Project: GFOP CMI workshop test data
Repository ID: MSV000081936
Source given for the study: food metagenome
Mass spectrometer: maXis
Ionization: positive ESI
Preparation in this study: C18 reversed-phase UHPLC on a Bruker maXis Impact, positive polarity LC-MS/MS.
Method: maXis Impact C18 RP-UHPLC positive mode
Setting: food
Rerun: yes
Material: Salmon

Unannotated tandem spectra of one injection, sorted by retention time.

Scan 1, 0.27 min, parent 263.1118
[90.0551,188]
[105.0424,38]
[132.0764,999]
[133.0797,52]
[134.0202,55]
[135.0032,82]
[136.0490,118]
[150.9767,118]
[152.0210,215]
[154.0570,31]
[176.0436,87]
[192.0727,69]
[212.1303,46]
[263.1098,182]

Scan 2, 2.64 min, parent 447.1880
[109.0746,40]
[124.0876,40]
[153.0675,95]
[180.1146,59]
[224.1032,307]
[225.1075,34]
[329.1604,175]
[330.1662,52]
[373.1559,40]
[387.1669,999]
[388.1702,232]
[389.1665,58]

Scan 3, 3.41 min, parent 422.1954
[104.1072,194]
[124.9999,75]
[129.1037,83]
[150.0940,101]
[170.0991,55]
[184.0741,999]
[192.1038,54]
[224.1060,84]
[361.1849,98]
[379.1975,113]
[422.1905,68]

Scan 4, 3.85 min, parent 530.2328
[127.0318,214]
[128.0375,31]
[141.0489,31]
[170.0925,31]
[200.0485,49]
[202.0659,482]
[203.0633,64]
[215.1061,43]
[284.1795,29]
[530.2316,999]

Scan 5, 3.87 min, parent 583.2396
[224.1033,127]
[329.1602,37]
[373.1521,39]
[387.1666,999]
[388.1701,243]
[389.1710,30]
[509.2028,380]
[510.2064,106]

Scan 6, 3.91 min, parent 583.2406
[224.1046,146]
[225.1041,37]
[273.0768,48]
[329.1607,57]
[387.1668,999]
[388.1702,228]
[429.1794,36]
[509.2034,355]
[510.2079,94]

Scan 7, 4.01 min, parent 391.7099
[86.0983,113]
[104.1082,136]
[109.0732,145]
[125.0023,257]
[126.1032,125]
[168.1147,95]
[170.0908,164]
[180.1134,63]
[184.0731,999]
[185.0752,62]
[197.1406,125]
[212.1055,53]
[241.1314,255]
[300.1803,58]
[339.2413,51]
[391.7120,69]

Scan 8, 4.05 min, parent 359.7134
[73.0287,191]
[89.0606,999]
[102.0688,201]
[105.0341,201]
[133.0869,690]
[177.1127,208]
[189.0461,174]
[207.0548,182]
[240.1088,247]
[251.0811,420]
[277.0936,381]
[315.1456,142]
[337.1683,259]
[337.6626,212]

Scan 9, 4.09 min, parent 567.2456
[180.1127,45]
[224.1035,182]
[329.1593,70]
[373.1496,59]
[387.1663,999]
[388.1687,237]
[389.1714,37]
[429.1775,33]
[493.2075,352]
[494.2124,117]

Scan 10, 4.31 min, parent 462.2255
[73.0308,52]
[89.0615,111]
[104.1069,296]
[124.9993,123]
[133.0874,133]
[184.0711,999]
[279.1534,53]
[403.1543,49]
[462.2265,149]

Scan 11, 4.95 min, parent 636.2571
[130.0509,154]
[131.0471,58]
[145.0609,48]
[160.0054,40]
[162.0202,189]
[177.0336,999]
[178.0338,62]
[179.0489,548]
[231.0430,93]
[233.0582,183]
[235.0795,43]
[245.0618,42]
[283.1703,206]
[284.1694,42]
[285.1824,198]
[288.0635,107]
[306.0748,215]
[308.0911,578]
[309.0988,43]
[317.1597,151]
[343.1744,44]
[463.2242,66]
[517.2345,55]
[561.2274,75]
[563.2336,67]
[592.2706,186]
[593.2751,77]
[636.2555,92]

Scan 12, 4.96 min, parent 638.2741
[130.0497,73]
[144.0069,65]
[149.0386,51]
[162.0214,159]
[177.0336,999]
[178.0359,65]
[179.0484,537]
[215.1079,55]
[231.0423,157]
[233.0586,187]
[283.1675,112]
[284.1747,52]
[285.1834,295]
[286.1902,74]
[288.0662,114]
[290.0747,61]
[306.0768,221]
[307.0755,55]
[308.0923,536]
[309.0913,55]
[317.1573,156]
[319.1619,61]
[463.2271,63]
[517.2419,54]
[561.2360,51]
[592.2725,161]
[593.2703,59]
[638.2748,135]

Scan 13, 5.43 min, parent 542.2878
[104.1075,140]
[124.9995,61]
[184.0734,999]
[185.0755,98]
[186.0793,39]
[542.2875,143]

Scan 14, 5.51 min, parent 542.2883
[86.0971,43]
[104.1075,244]
[125.0003,95]
[184.0734,999]
[185.0760,57]
[258.1112,43]
[524.2784,34]
[542.2885,225]

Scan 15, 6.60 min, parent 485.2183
[184.0742,407]
[185.0811,31]
[405.1840,34]
[405.2617,999]
[406.2657,160]
[407.2610,35]
[429.2459,31]

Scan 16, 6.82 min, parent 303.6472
[86.0985,200]
[91.0508,81]
[104.1110,240]
[105.0708,106]
[112.9896,130]
[118.9212,77]
[125.0012,266]
[131.0009,121]
[136.9312,143]
[139.0332,79]
[149.0065,151]
[154.9420,214]
[162.9471,207]
[166.0634,69]
[170.0429,99]
[172.9521,188]
[180.9569,191]
[184.0734,999]
[198.9680,380]
[210.9656,130]
[216.9793,278]
[228.9724,100]
[240.0940,99]
[246.9911,70]

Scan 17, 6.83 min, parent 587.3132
[86.0983,40]
[104.1076,362]
[146.9820,160]
[184.0723,47]
[367.1908,50]
[385.2764,46]
[407.2509,67]
[487.2237,56]
[503.1850,33]
[531.2489,999]
[532.2537,240]
[550.3289,48]
[587.3145,40]

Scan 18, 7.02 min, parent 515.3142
[104.1079,392]
[137.0470,80]
[146.9836,101]
[313.2786,230]
[459.2468,999]
[460.2508,223]
[479.3320,46]
[515.3068,56]

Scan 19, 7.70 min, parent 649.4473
[89.0625,16]
[133.0849,14]
[649.4487,999]

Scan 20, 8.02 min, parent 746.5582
[89.0608,388]
[133.0859,945]
[134.0888,105]
[175.0984,91]
[177.1118,614]
[184.0724,108]
[195.0036,108]
[221.1378,134]
[309.1952,84]
[353.2217,73]
[547.3334,548]
[548.3372,138]
[603.5353,999]
[604.5328,195]
[605.5478,153]
[746.5572,294]

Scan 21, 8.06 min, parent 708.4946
[133.0853,47]
[184.0742,121]
[708.4977,999]

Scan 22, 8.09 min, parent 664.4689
[622.0261,451]
[664.4692,999]

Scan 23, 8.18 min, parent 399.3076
[175.0121,49]
[231.0773,50]
[337.2021,121]
[399.3094,999]

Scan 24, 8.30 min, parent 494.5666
[251.0462,115]
[252.0601,43]
[307.1130,117]
[337.1996,41]
[363.1759,186]
[364.1731,90]
[419.2305,68]
[441.2187,117]
[494.5659,999]

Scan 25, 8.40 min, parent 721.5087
[184.0740,28]
[551.4967,43]
[577.5208,163]
[578.5240,73]
[721.5068,999]

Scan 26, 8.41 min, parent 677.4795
[184.0753,17]
[677.4803,999]

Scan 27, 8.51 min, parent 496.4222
[89.0579,50]
[133.0872,130]
[177.1126,44]
[283.1699,56]
[494.5672,999]

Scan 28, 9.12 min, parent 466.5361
[466.3164,43]
[466.5345,999]

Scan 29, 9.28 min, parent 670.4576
[175.1320,48]
[575.5074,62]
[670.4558,999]

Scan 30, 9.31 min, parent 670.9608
[117.0916,64]
[670.9618,999]
